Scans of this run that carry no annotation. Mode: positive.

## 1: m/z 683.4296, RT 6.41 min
pk 353.1992 100
pk 354.2021 24
pk 355.2086 6
pk 369.1955 4
pk 367.1792 4
pk 339.1830 3

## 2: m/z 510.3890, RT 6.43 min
pk 104.0756 100
pk 184.0518 75
pk 510.3890 54
pk 124.9714 20
pk 86.0622 11
pk 105.0789 6
pk 185.0550 5
pk 166.0397 3

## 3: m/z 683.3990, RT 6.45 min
pk 683.3925 100
pk 353.1992 100
pk 354.2036 26
pk 355.2131 14
pk 367.1801 8
pk 339.1836 5
pk 381.1964 3
pk 383.2122 3
pk 356.2174 3

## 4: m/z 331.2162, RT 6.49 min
pk 143.0598 100
pk 145.0753 95
pk 147.0912 94
pk 157.0763 91
pk 171.0936 87
pk 133.0740 84
pk 159.0928 80
pk 199.1284 78
pk 173.1096 75
pk 301.2029 74
pk 183.0948 74
pk 119.0567 71
pk 105.0385 69
pk 107.0543 69
pk 131.0581 56
pk 121.0719 55
pk 185.1108 54
pk 163.0885 48
pk 161.0717 48
pk 203.1224 46
pk 155.0619 44
pk 93.0368 42

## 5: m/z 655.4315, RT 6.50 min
pk 355.2154 100
pk 356.2178 23
pk 339.1824 17
pk 353.1996 15
pk 340.1876 6
pk 357.2271 6
pk 653.3821 5
pk 341.1967 4
pk 354.2037 4

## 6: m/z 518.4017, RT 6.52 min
pk 518.4025 100
pk 104.0759 58
pk 132.0737 17
pk 334.3013 3
pk 105.0779 3
pk 394.3181 2
pk 86.0628 1
pk 72.9925 1
pk 385.2776 1

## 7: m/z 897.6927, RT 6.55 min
pk 317.2935 100
pk 93.0215 26
pk 318.2969 21
pk 471.3253 6
pk 75.0080 6
pk 299.2810 5
pk 395.3085 4
pk 133.0221 4
pk 85.0665 2
pk 99.0843 2
pk 319.2993 2
pk 127.1202 2
pk 229.0524 2
pk 225.2392 2

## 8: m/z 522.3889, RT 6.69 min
pk 522.3891 100
pk 184.0515 90
pk 104.0755 73
pk 124.9715 32
pk 240.0826 31
pk 181.0043 28
pk 86.0623 12
pk 166.0390 7
pk 185.0545 6
pk 105.0789 6
pk 241.0857 4
pk 224.0858 2

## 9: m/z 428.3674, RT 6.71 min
pk 84.9939 100
pk 428.3670 93
pk 369.2912 17
pk 144.0759 15
pk 370.2944 4
pk 267.2531 4
pk 85.9976 4

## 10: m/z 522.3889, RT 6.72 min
pk 522.3886 100
pk 184.0520 94
pk 104.0755 79
pk 240.0826 34
pk 124.9714 32
pk 181.0044 28
pk 86.0621 15
pk 166.0399 9
pk 105.0790 5
pk 224.0851 4
pk 241.0848 3
pk 519.2570 3
pk 185.0529 3
pk 182.0070 2

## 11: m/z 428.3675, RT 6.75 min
pk 428.3670 100
pk 84.9941 81
pk 369.2911 22
pk 144.0760 16
pk 85.9975 5
pk 267.2527 5
pk 370.2950 4
pk 285.2646 3
pk 95.0529 3
pk 97.0700 2
pk 137.1020 2

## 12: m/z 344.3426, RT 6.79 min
pk 344.3421 100
pk 74.0236 92
pk 119.0572 11
pk 131.0584 10
pk 147.0900 9
pk 175.0899 9
pk 121.0720 9
pk 145.0748 8
pk 133.0736 7
pk 85.0663 7
pk 105.0380 7
pk 92.0365 7
pk 285.2071 6
pk 71.0485 6
pk 342.1993 6
pk 157.0750 6
pk 95.0522 6
pk 107.0549 6
pk 187.1294 6
pk 171.0931 6
pk 199.1254 6
pk 91.0203 5

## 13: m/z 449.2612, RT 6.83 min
pk 449.2597 100
pk 301.1996 15
pk 176.0940 10
pk 447.2436 7
pk 104.0758 6
pk 244.1672 6
pk 302.2017 5
pk 184.0533 4
pk 360.3128 3
pk 101.0318 3
pk 447.3371 3
pk 403.3164 3
pk 377.1949 3
pk 388.2740 3
pk 177.1001 3
pk 432.3170 3
pk 446.3002 3
pk 93.0363 3
pk 123.0900 3
pk 179.0192 3
pk 371.1798 2
pk 389.1852 2

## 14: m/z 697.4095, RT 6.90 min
pk 697.4092 100
pk 381.1955 45
pk 339.1828 44
pk 637.3870 25
pk 340.1867 15
pk 382.1990 14
pk 321.1719 13
pk 639.3997 12
pk 638.3901 10
pk 640.4025 3
pk 355.2151 3
pk 322.1747 2
pk 323.1839 2
pk 353.1983 2
pk 383.2012 2
pk 341.1946 2
pk 593.3964 2
pk 619.3725 2
pk 380.1867 1
pk 679.4027 1
pk 695.4102 1
pk 594.4044 1

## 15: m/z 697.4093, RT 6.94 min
pk 697.4078 100
pk 637.3868 40
pk 339.1833 24
pk 638.3904 19
pk 381.1964 17
pk 593.3951 10
pk 340.1877 8
pk 639.3980 6
pk 321.1717 5
pk 440.3108 5
pk 382.1964 4
pk 594.4046 3
pk 695.3991 2
pk 619.3798 2
pk 341.1976 1
pk 383.2103 1
pk 441.3148 1
pk 620.3740 1
pk 322.1741 1
pk 640.4063 1
pk 184.0518 1
pk 371.1742 1

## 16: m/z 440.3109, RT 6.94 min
pk 440.3111 100
pk 376.3103 19
pk 152.0433 10
pk 360.3140 5
pk 377.3136 5
pk 166.0604 2
pk 425.2874 2
pk 124.0084 2
pk 194.0951 2
pk 361.3165 1
pk 222.1271 1
pk 236.1444 1
pk 362.2926 1
pk 306.2298 1
pk 130.0017 1
pk 153.0470 1
pk 125.0163 1
pk 163.0735 1
pk 264.1776 1
pk 378.3182 1
pk 176.0816 1
pk 292.2112 1

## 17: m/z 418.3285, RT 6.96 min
pk 354.3272 100
pk 336.3159 43
pk 355.3306 23
pk 108.0169 13
pk 337.3193 11
pk 90.0036 3
pk 356.3336 3

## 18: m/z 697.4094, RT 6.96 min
pk 697.4097 100
pk 637.3867 46
pk 339.1822 28
pk 440.3123 17
pk 638.3914 16
pk 381.1966 16
pk 593.3951 7
pk 639.3989 7
pk 441.3166 6
pk 340.1879 6
pk 382.1996 5
pk 321.1725 5
pk 594.3964 5
pk 619.3807 3
pk 383.2066 3
pk 322.1766 2
pk 599.4114 2
pk 341.1929 2
pk 279.1031 2
pk 640.4172 2
pk 143.0584 2
pk 695.4413 1

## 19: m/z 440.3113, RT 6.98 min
pk 440.3109 100
pk 376.3099 20
pk 152.0429 9
pk 360.3149 6
pk 377.3139 4
pk 425.2878 3
pk 194.0948 2
pk 236.1455 2
pk 166.0602 2
pk 361.3170 2
pk 124.0084 2
pk 125.0170 2
pk 222.1282 2
pk 362.2936 1
pk 149.0555 1
pk 306.2283 1
pk 153.0481 1
pk 130.0021 1
pk 163.0724 1
pk 264.1776 1
pk 426.2884 1
pk 176.0811 1

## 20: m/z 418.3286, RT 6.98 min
pk 354.3272 100
pk 336.3156 46
pk 355.3303 21
pk 108.0170 14
pk 337.3185 12
pk 90.0033 4
pk 356.3361 3

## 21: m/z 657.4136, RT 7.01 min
pk 657.4141 100
pk 341.1989 69
pk 339.1832 17
pk 342.2025 13
pk 655.4000 6
pk 340.1880 4
pk 639.4034 4
pk 640.4063 2
pk 343.2082 2

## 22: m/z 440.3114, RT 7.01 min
pk 440.3115 100
pk 376.3090 22
pk 152.0429 10
pk 360.3161 6
pk 377.3107 6
pk 425.2872 3
pk 84.9937 3
pk 236.1436 3
pk 362.2945 2
pk 361.3220 2
pk 130.0031 2
pk 166.0614 2
pk 378.3234 2
pk 149.0560 2
pk 306.2304 2
pk 124.0086 2
pk 184.0510 1
pk 125.0153 1
pk 222.1296 1
pk 264.1727 1
pk 134.0306 1
pk 153.0501 1

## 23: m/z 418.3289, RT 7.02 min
pk 354.3275 100
pk 336.3169 43
pk 355.3299 17
pk 108.0177 12
pk 337.3188 10
pk 357.2319 4
pk 310.2964 3
pk 126.0627 3
pk 90.0027 3

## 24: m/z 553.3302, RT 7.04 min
pk 553.3314 100
pk 211.1281 87
pk 319.1944 84
pk 171.0941 48
pk 196.1035 47
pk 121.0729 46
pk 263.1269 38
pk 197.1133 34
pk 212.1354 32
pk 121.0361 31
pk 223.1315 31
pk 225.1461 27
pk 169.0773 26
pk 157.0763 25
pk 181.1001 25
pk 183.0934 25
pk 133.0718 25
pk 339.1836 24
pk 237.1457 23
pk 145.0748 23
pk 197.0759 22
pk 195.0966 22

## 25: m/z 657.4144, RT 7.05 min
pk 657.4125 100
pk 655.4002 56
pk 341.1989 47
pk 339.1815 43
pk 340.1886 18
pk 357.2304 17
pk 342.2005 12
pk 654.3534 10
pk 355.1799 8
pk 639.3942 7
pk 355.2158 7
pk 371.1738 4
pk 640.4125 4
pk 327.2191 4
pk 576.3195 4
pk 358.2357 4
pk 353.1994 3
pk 325.2054 3
pk 343.2178 3
pk 636.3441 3
pk 323.1862 3
pk 119.0565 3

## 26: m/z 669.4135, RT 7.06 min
pk 669.4136 100
pk 339.1841 28
pk 353.1996 26
pk 354.2039 7
pk 340.1857 6
pk 353.1644 5
pk 355.2127 4
pk 651.4028 3
pk 355.1795 3
pk 341.1956 3
pk 357.2312 2
pk 667.4006 2
pk 625.4240 2
pk 184.0511 2
pk 371.1735 2
pk 652.4078 1
pk 357.1944 1
pk 337.1663 1
pk 641.4129 1
pk 626.4231 1
pk 321.1725 1

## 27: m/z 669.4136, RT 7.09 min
pk 669.4134 100
pk 353.1992 28
pk 339.1830 23
pk 354.2025 7
pk 340.1866 5
pk 355.1788 4
pk 651.4063 3
pk 667.3990 2
pk 355.2102 2
pk 625.4228 2
pk 341.1967 2
pk 652.4028 1
pk 626.4337 1
pk 357.1934 1
pk 371.1733 1
pk 607.4148 1
pk 356.1840 1
pk 184.0491 1
pk 373.1895 1
pk 667.5154 1
pk 351.1884 1
pk 353.2586 1

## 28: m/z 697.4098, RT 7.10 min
pk 697.4097 100
pk 381.1959 84
pk 339.1830 76
pk 382.2000 26
pk 340.1862 20
pk 637.3868 19
pk 321.1715 18
pk 383.2085 12
pk 639.3960 8
pk 323.1862 6
pk 367.1864 6
pk 638.3929 5
pk 322.1759 5
pk 384.2180 4
pk 341.1949 4
pk 695.4459 4
pk 369.1932 3
pk 640.4138 3
pk 695.4019 3
pk 371.2095 2
pk 343.2176 2
pk 655.3874 2

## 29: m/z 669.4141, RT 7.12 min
pk 669.4132 100
pk 353.1989 32
pk 339.1834 24
pk 355.1802 9
pk 354.2029 8
pk 340.1878 7
pk 341.1979 6
pk 373.1901 3
pk 337.1668 3
pk 625.4216 3
pk 667.3970 2
pk 356.1828 2
pk 651.3993 2
pk 626.4242 1
pk 357.1982 1
pk 652.4064 1
pk 367.1831 1
pk 352.1911 1
pk 371.1727 1
pk 205.0637 1
pk 342.2049 1
pk 338.1714 1

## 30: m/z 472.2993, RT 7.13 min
pk 472.2992 100
pk 412.2747 62
pk 413.2805 20
pk 315.2185 4
pk 331.2059 3
pk 414.2824 2
pk 375.2431 2
pk 316.2188 2

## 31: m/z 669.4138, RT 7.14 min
pk 669.4136 100
pk 353.1993 22
pk 339.1827 18
pk 354.2023 6
pk 340.1873 4
pk 355.1786 4
pk 355.2122 4
pk 356.2130 3
pk 341.1965 3
pk 625.4249 3
pk 667.3998 3
pk 651.4060 2
pk 337.1672 2
pk 352.1884 1
pk 373.1918 1
pk 652.4058 1
pk 626.4236 1
pk 357.1921 1
pk 610.3916 1
pk 351.1855 1
pk 184.0519 1
pk 641.4177 1

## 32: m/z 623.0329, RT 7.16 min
pk 623.0324 100
pk 540.0046 82
pk 477.9863 31
pk 558.0139 27
pk 475.9894 17
pk 393.9625 17
pk 455.9837 13
pk 331.9422 13
pk 413.9702 10
pk 415.9658 10
pk 541.0059 9
pk 351.9509 7
pk 289.9319 4

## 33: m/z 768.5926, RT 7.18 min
pk 184.0518 100
pk 765.4729 21
pk 766.4791 12
pk 449.2614 8
pk 768.5942 7
pk 185.0546 6
pk 450.2689 2

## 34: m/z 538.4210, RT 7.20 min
pk 104.0756 100
pk 538.4216 75
pk 184.0513 69
pk 124.9711 17
pk 86.0616 9
pk 105.0790 6
pk 185.0546 3
pk 536.4257 3
pk 166.0419 2
pk 518.4156 2
pk 145.0754 2

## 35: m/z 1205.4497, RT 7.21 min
pk 603.2238 100
pk 604.2261 39
pk 605.2356 16
pk 606.2415 5
pk 527.2064 3
pk 669.4133 3
pk 557.3588 2

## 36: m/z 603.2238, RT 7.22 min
pk 603.2226 100
pk 527.2051 83
pk 499.2085 79
pk 498.2021 67
pk 500.2148 37
pk 528.2082 32
pk 529.2159 22
pk 501.2248 19
pk 544.2082 14
pk 543.2018 11
pk 483.2131 11
pk 484.1866 9
pk 526.1959 9
pk 520.2096 8
pk 545.2150 8
pk 482.2076 8
pk 516.2122 7
pk 530.1974 6
pk 471.2112 6
pk 497.1947 6
pk 488.2157 6
pk 525.1929 5

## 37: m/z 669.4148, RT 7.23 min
pk 669.4130 100
pk 353.1988 38
pk 339.1826 21
pk 354.2034 12
pk 340.1870 5
pk 355.1810 4
pk 667.3985 4
pk 355.2124 4
pk 341.1970 3
pk 651.4012 3
pk 625.4174 3
pk 352.1928 2
pk 343.1842 2
pk 338.1707 2
pk 369.2349 1
pk 351.1781 1
pk 356.1873 1
pk 337.1672 1
pk 652.4006 1
pk 357.1953 1
pk 354.1657 1
pk 371.1844 1

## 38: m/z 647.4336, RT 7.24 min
pk 343.1842 100
pk 520.5064 53
pk 361.1960 46
pk 502.4950 44
pk 264.2537 36
pk 503.4965 23
pk 280.2504 23
pk 521.5103 21
pk 344.1867 19
pk 644.4410 17
pk 597.3931 16
pk 629.4191 15
pk 522.5169 15
pk 645.4469 14
pk 647.4313 13
pk 299.1895 13
pk 121.0722 11
pk 211.1298 11
pk 579.3853 10
pk 501.4809 9
pk 265.2568 9
pk 519.4956 9

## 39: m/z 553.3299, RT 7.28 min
pk 341.2946 100
pk 339.1826 66
pk 211.1282 46
pk 553.3286 35
pk 196.1023 29
pk 133.0731 28
pk 145.0763 24
pk 157.0785 24
pk 171.0927 23
pk 159.0924 22
pk 319.1964 21
pk 117.0256 21
pk 195.0964 20
pk 225.1465 19
pk 342.2999 19
pk 119.0567 19
pk 169.0773 18
pk 183.0958 17
pk 121.0742 17
pk 158.0821 16
pk 143.0597 16
pk 235.1314 16

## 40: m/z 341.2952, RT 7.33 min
pk 339.1833 100
pk 322.2474 16
pk 159.0935 14
pk 109.0705 13
pk 119.0567 13
pk 282.2676 13
pk 145.0749 11
pk 171.0568 11
pk 157.0740 10
pk 283.2668 10
pk 161.1089 9
pk 155.0601 9
pk 173.1089 8
pk 105.0388 8
pk 163.9536 7
pk 149.0707 7
pk 209.0309 7
pk 123.0890 7
pk 85.0657 7
pk 117.0417 7
pk 133.0754 7
pk 123.0516 7

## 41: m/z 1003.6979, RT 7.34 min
pk 513.3370 100
pk 514.3395 24
pk 669.4117 14
pk 671.4227 7
pk 670.4133 6
pk 1001.6044 5
pk 339.1792 5
pk 641.4227 5
pk 184.0510 4
pk 657.4055 4
pk 909.5455 3
pk 515.3382 3
pk 683.4260 3
pk 697.4091 3
pk 685.4044 3
pk 698.4066 3
pk 557.3606 3
pk 655.3967 3
pk 954.5244 3
pk 1000.5698 2
pk 353.2020 2
pk 518.4922 2

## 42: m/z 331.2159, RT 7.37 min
pk 183.0947 100
pk 159.0926 98
pk 133.0742 79
pk 143.0586 71
pk 157.0768 71
pk 197.1129 67
pk 131.0580 64
pk 119.0555 64
pk 169.0786 63
pk 145.0745 61
pk 211.1277 61
pk 171.0952 59
pk 147.0910 59
pk 253.1786 58
pk 107.0553 53
pk 121.0720 48
pk 105.0383 48
pk 227.1250 47
pk 271.1905 45
pk 215.1246 44
pk 199.1274 39
pk 159.0577 39

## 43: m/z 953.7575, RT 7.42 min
pk 345.3266 100
pk 93.0217 27
pk 346.3307 25
pk 499.3560 9
pk 423.3380 7
pk 75.0075 5
pk 327.3130 5
pk 133.0219 4
pk 347.3336 4
pk 155.1545 3
pk 113.1016 3
pk 253.2746 2
pk 183.1864 2
pk 500.3630 2
pk 247.0644 2
pk 211.0412 2
pk 229.0527 2
pk 85.0657 2

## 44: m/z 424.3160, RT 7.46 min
pk 424.3156 100
pk 360.3145 14
pk 136.0465 7
pk 150.0643 5
pk 361.3180 4
pk 220.1490 3
pk 409.2925 2
pk 178.0987 2
pk 206.1325 2
pk 346.2988 1
pk 422.3001 1
pk 137.0529 1
pk 109.0186 1
pk 248.1816 1
pk 290.2319 1
pk 276.2154 1
pk 410.2941 1
pk 151.0662 1

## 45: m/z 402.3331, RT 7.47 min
pk 338.3315 100
pk 339.3350 24
pk 108.0172 12
pk 340.3368 3
pk 320.3189 2

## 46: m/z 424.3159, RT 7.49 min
pk 424.3157 100
pk 360.3141 15
pk 136.0458 9
pk 150.0630 5
pk 422.3000 4
pk 220.1511 4
pk 409.2914 3
pk 361.3187 3
pk 178.0988 3
pk 206.1335 2
pk 290.2344 2
pk 346.2966 2
pk 358.2992 2
pk 276.2170 1
pk 248.1837 1
pk 148.0474 1
pk 109.0200 1
pk 410.2947 1
pk 221.1528 1
pk 137.0495 1
pk 347.2990 1
pk 359.2984 1

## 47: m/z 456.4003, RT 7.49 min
pk 456.3988 100
pk 84.9939 70
pk 397.3246 20
pk 144.0762 9
pk 398.3242 4
pk 295.2879 3
pk 313.3011 2
pk 85.9985 2
pk 145.0783 2
pk 95.0532 2
pk 109.0706 2

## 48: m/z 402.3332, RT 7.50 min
pk 338.3325 100
pk 339.3354 24
pk 108.0163 14
pk 343.1809 4
pk 400.2132 4
pk 81.0352 3
pk 111.0869 2
pk 361.1935 2
pk 325.1959 2
pk 124.9716 2

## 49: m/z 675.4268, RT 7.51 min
pk 672.4277 100
pk 179.0847 77
pk 673.4266 67
pk 357.1945 56
pk 339.1823 49
pk 184.0517 48
pk 625.3895 45
pk 675.4227 39
pk 356.1844 35
pk 355.1805 32
pk 643.4004 31
pk 341.1999 29
pk 299.1885 28
pk 359.2084 27
pk 626.3920 26
pk 407.2163 26
pk 151.0855 24
pk 355.2140 24
pk 356.2126 23
pk 281.1741 20
pk 133.0745 19
pk 173.1109 19

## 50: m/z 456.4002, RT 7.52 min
pk 456.3999 100
pk 84.9938 74
pk 397.3254 14
pk 144.0760 12
pk 85.9975 4
pk 398.3254 3
pk 295.2841 3
pk 313.2983 2

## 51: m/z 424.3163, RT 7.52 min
pk 424.3157 100
pk 360.3134 18
pk 136.0468 6
pk 220.1478 4
pk 361.3159 4
pk 422.2926 4
pk 150.0628 3
pk 178.0982 3
pk 175.1292 3
pk 159.0936 2
pk 133.0775 2
pk 276.2182 2
pk 410.2968 2
pk 179.1009 2
pk 227.1595 2
pk 331.2021 2
pk 242.1886 2
pk 84.9928 2
pk 137.0626 2
pk 145.0748 2
pk 277.1752 2
pk 409.2961 2

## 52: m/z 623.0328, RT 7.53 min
pk 623.0328 100
pk 540.0040 86
pk 477.9857 29
pk 558.0142 21
pk 621.3918 20
pk 455.9822 15
pk 475.9890 14
pk 393.9640 14
pk 415.9651 11
pk 413.9730 10
pk 541.0068 10
pk 563.3490 9
pk 331.9434 8
pk 351.9520 6
pk 478.9864 5
pk 291.9269 4

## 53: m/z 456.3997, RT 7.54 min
pk 84.9939 100
pk 456.3995 95
pk 397.3227 17
pk 144.0758 9
pk 85.9981 8
pk 398.3255 5
pk 109.0708 5
pk 307.1488 4
pk 184.0492 4
pk 454.2914 3
pk 71.0483 2
pk 123.0880 2

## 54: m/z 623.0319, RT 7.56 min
pk 623.0322 100
pk 540.0042 76
pk 477.9846 30
pk 621.3931 27
pk 558.0157 27
pk 393.9635 18
pk 475.9885 18
pk 455.9814 13
pk 331.9445 12
pk 563.3467 10
pk 541.0086 10
pk 413.9695 10
pk 415.9642 9
pk 339.1827 7
pk 351.9521 6
pk 289.9286 6
pk 564.3522 5
pk 353.9476 4

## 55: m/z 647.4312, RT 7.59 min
pk 522.5228 100
pk 520.5070 83
pk 502.4945 71
pk 264.2533 57
pk 503.5014 37
pk 523.5262 28
pk 521.5087 28
pk 280.2497 26
pk 299.1891 22
pk 501.4813 21
pk 645.4509 19
pk 133.0734 18
pk 644.4332 14
pk 519.4894 13
pk 647.4398 13
pk 597.3981 13
pk 171.0941 12
pk 253.1778 12
pk 145.0753 11
pk 135.0889 11
pk 159.0946 11
pk 281.2532 11

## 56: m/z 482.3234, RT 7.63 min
pk 482.3227 100
pk 418.3221 38
pk 360.3143 16
pk 419.3263 11
pk 376.3107 6
pk 194.0574 5
pk 361.3165 4
pk 467.2981 3
pk 236.1078 2
pk 422.2990 2
pk 124.0084 2
pk 139.9870 2
pk 346.2984 2
pk 420.3288 2
pk 136.0458 2
pk 404.3055 1
pk 377.3133 1
pk 206.1320 1
pk 348.2412 1
pk 278.1579 1
pk 306.1917 1
pk 155.9848 1

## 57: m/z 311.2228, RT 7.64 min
pk 311.2208 100
pk 182.0928 12
pk 309.1506 8
pk 175.0863 6
pk 268.2889 6
pk 159.0921 6
pk 95.0517 6
pk 105.0405 6
pk 143.0586 6
pk 253.1258 6
pk 135.0923 5
pk 183.0903 5
pk 107.0578 5
pk 81.0354 5
pk 119.0549 5
pk 254.1280 4
pk 238.1377 4
pk 185.1107 4
pk 206.1334 4
pk 93.0368 4
pk 142.0380 4
pk 212.1085 4

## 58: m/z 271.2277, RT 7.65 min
pk 149.1071 100
pk 147.0910 99
pk 119.0564 97
pk 107.0544 93
pk 121.0723 87
pk 159.0926 80
pk 105.0386 72
pk 215.1608 70
pk 145.0752 69
pk 271.2277 64
pk 173.1095 59
pk 133.0738 59
pk 93.0370 57
pk 187.1269 54
pk 109.0706 52
pk 161.1088 52
pk 201.1439 46
pk 135.0898 43
pk 131.0576 40
pk 123.0879 38
pk 95.0525 38
pk 163.1245 32

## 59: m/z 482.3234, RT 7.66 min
pk 482.3235 100
pk 418.3223 42
pk 360.3148 19
pk 419.3266 11
pk 376.3118 7
pk 194.0580 5
pk 467.3023 4
pk 361.3185 4
pk 422.2994 2
pk 139.9876 2
pk 236.1083 2
pk 124.0089 2
pk 346.2979 2
pk 420.3284 2
pk 341.1705 2
pk 306.1920 2
pk 377.3124 2
pk 404.3049 2
pk 136.0469 2
pk 206.1335 1
pk 264.1422 1
pk 278.1623 1

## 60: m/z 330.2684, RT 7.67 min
pk 330.2679 100
pk 135.0898 46
pk 147.0909 45
pk 107.0547 45
pk 123.0882 38
pk 121.0720 38
pk 109.0696 34
pk 159.0924 33
pk 119.0561 31
pk 93.0371 31
pk 105.0388 30
pk 133.0739 30
pk 95.0527 28
pk 149.1081 28
pk 161.1083 26
pk 163.1245 25
pk 145.0751 24
pk 81.0347 23
pk 271.2278 22
pk 173.1099 21
pk 131.0580 20
pk 201.1446 20

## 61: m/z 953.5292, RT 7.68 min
pk 953.5292 100
pk 651.2997 8
pk 705.3486 3
pk 652.3049 3
pk 791.4751 1
pk 706.3561 1
pk 305.1955 1
pk 184.0518 1
pk 347.0860 1
pk 306.2024 1
pk 792.4770 1

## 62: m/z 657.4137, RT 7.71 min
pk 657.4133 100
pk 339.1834 22
pk 655.3990 15
pk 341.1985 11
pk 639.4031 9
pk 340.1869 5
pk 640.4039 4
pk 337.1673 3
pk 355.1793 2
pk 353.1977 2
pk 343.2162 2
pk 342.2027 2
pk 654.5644 2
pk 534.5151 1
pk 357.1941 1
pk 319.1528 1
pk 641.4098 1
pk 325.2007 1
pk 356.1862 1
pk 599.3727 1
pk 516.5126 1
pk 373.1954 1

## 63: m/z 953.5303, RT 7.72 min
pk 953.5286 100
pk 651.2978 11
pk 184.0524 5
pk 705.3412 5
pk 652.3043 4
pk 951.5634 4
pk 390.0238 3
pk 641.4134 3
pk 339.1859 3
pk 642.4212 2
pk 371.1822 2
pk 791.4677 2
pk 950.5432 2
pk 347.0946 2
pk 119.0567 1
pk 621.3908 1
pk 657.4203 1
pk 341.1651 1
pk 951.4920 1
pk 315.1914 1
pk 617.4244 1
pk 372.1746 1

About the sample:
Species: Sarcophyton glaucum
Instrument: maXis
Study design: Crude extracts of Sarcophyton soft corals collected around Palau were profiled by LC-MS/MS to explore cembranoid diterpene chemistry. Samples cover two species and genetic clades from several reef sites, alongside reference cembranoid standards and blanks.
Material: soft coral crude extract
Extract: dichloromethane-methanol (1:1)
Strain: S. glaucum clade F
Method: C18 reverse phase, ESI positive, maXis
Latitude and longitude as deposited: 7.54 N, 134.47 E
Setting: West Channel
Project: Sarcophyton coral samples from Palau
